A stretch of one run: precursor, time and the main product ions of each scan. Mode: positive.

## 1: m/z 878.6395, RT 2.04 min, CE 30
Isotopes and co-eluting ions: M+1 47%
65.9186 46
89.0600 68
133.0860 55
301.2766 56
302.7921 100
380.9943 57
390.0904 58
517.7702 50
626.1973 59

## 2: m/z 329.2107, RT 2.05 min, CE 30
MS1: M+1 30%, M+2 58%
58.9502 34
187.1115 100
215.0233 77
251.0172 28
270.2498 35
288.9036 31
302.7891 40

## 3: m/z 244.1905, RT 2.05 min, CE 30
81.9789 90
189.2278 100
194.8591 98

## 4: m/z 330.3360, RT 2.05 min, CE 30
138.9331 14
174.8172 12
248.0926 13
302.7953 15
330.3361 100

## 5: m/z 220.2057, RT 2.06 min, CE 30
72.0280 8
75.9768 7
84.0617 7
88.1192 7
220.2056 100

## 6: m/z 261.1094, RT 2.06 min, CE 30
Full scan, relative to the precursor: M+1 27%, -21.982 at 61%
61.9439 43
74.0969 49
113.9021 40
158.1647 44
261.1101 100

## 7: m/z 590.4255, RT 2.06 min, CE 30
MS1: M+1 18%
59.0785 26
64.8928 23
96.1128 26
96.1163 26
119.0855 32
302.7888 100
368.7509 25
379.7201 27
390.7528 27
412.6954 26
567.0826 26

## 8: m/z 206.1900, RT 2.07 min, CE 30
64.9805 9
103.1172 7
188.1072 11
188.1429 11
191.7756 7
206.1901 100

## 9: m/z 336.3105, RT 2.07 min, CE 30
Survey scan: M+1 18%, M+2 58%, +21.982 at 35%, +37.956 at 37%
62.0766 27
64.8227 22
64.8247 22
111.3840 27
151.0965 25
197.2616 25
214.6025 30
214.6132 100
302.7892 31

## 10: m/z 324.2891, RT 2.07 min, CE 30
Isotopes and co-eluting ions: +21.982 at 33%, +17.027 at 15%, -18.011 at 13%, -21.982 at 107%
68.0650 26
79.8855 26
185.1323 23
214.8354 100
302.7842 27

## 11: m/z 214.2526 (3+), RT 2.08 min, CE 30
83.0776 12
102.0408 11
148.4245 12
155.1429 13
157.4179 14
159.7902 14
170.5215 13
191.0238 56
214.2526 100
219.6010 12
225.8910 13
354.0230 12
379.9790 12
408.3488 13
431.9558 14
478.4966 15
598.5085 14
631.7075 13

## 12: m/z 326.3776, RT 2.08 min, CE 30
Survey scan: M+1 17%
66.9436 3
164.0140 3
185.9125 3
215.2407 8
215.2535 4
294.0510 3
326.3774 100

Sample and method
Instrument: Thermo Q Exactive HF-X Orbitrap
Study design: Hep3B liver cells expressing wild type or I148M mutant PNPLA3 were grown with or without oleic acid to study effects on the cellular lipidome. The design crosses genotype with oleic acid supplementation, with three biological replicates and technical injections each.
Method: data-dependent MS2, positive mode
Run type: pooled QC
This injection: chromatography: Reversed phase; Thermo Accucore C30 (150 x 2.1mm,2.6um); material: Hep3B Cells
Dataset: Hep3B PNPLA3 wild type and PNPLA3(I148M) lipidomics
